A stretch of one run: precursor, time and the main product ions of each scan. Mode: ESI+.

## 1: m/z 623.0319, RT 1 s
331.9442 105
393.9634 193
413.9706 118
415.9677 116
455.9823 174
475.9894 184
477.9854 338
540.0035 850
558.0150 263
623.0323 999

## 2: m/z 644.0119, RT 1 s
343.2140 53
518.0016 69
524.8708 65
541.0135 53
541.9930 58
601.9453 60
602.0157 305
603.0170 60
622.0241 67
644.0108 999

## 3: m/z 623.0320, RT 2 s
393.9631 183
413.9705 124
415.9658 105
455.9832 165
475.9893 179
477.9858 316
540.0040 840
541.0073 92
558.0158 255
623.0320 999

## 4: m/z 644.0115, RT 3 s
310.8932 40
518.0031 48
602.0244 164
617.9691 54
622.0339 119
644.0115 999

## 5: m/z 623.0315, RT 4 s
393.9630 191
413.9695 101
415.9670 103
455.9826 148
475.9901 164
477.9857 300
540.0037 833
541.0062 85
558.0146 255
623.0321 999

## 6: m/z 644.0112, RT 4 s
220.9211 42
393.9696 43
517.9996 42
602.0194 247
603.0264 67
622.0314 79
644.0117 999

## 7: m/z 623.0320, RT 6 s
331.9439 90
393.9635 169
413.9712 108
415.9663 111
455.9823 159
475.9901 178
477.9851 301
540.0043 848
558.0157 258
623.0315 999

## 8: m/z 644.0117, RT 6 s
331.9461 43
471.7688 39
538.0156 49
539.9964 38
541.9998 37
582.0178 84
602.0234 332
603.0185 42
622.0267 112
644.0125 999

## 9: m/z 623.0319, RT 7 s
393.9631 184
413.9697 112
415.9659 102
455.9819 163
475.9892 204
477.9848 289
540.0037 805
541.0078 108
558.0148 263
623.0315 999

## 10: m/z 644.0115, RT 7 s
341.2088 55
371.9661 44
602.0178 251
603.0175 57
622.0220 57
637.9838 57
639.9568 58
644.0095 999

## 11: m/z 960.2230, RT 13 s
339.1841 613
340.1865 149
341.1971 420
342.2046 88
343.2110 52
357.1993 111
622.0247 182
644.0101 999
645.0132 109
717.1804 48

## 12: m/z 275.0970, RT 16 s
99.9593 785
117.9711 151
152.9250 212
170.9368 297
188.9486 203
206.9630 170
217.0874 125
229.9773 85
231.0667 82
275.0959 999

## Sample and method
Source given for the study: Rivulariaceae
Acquired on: maXis
Method: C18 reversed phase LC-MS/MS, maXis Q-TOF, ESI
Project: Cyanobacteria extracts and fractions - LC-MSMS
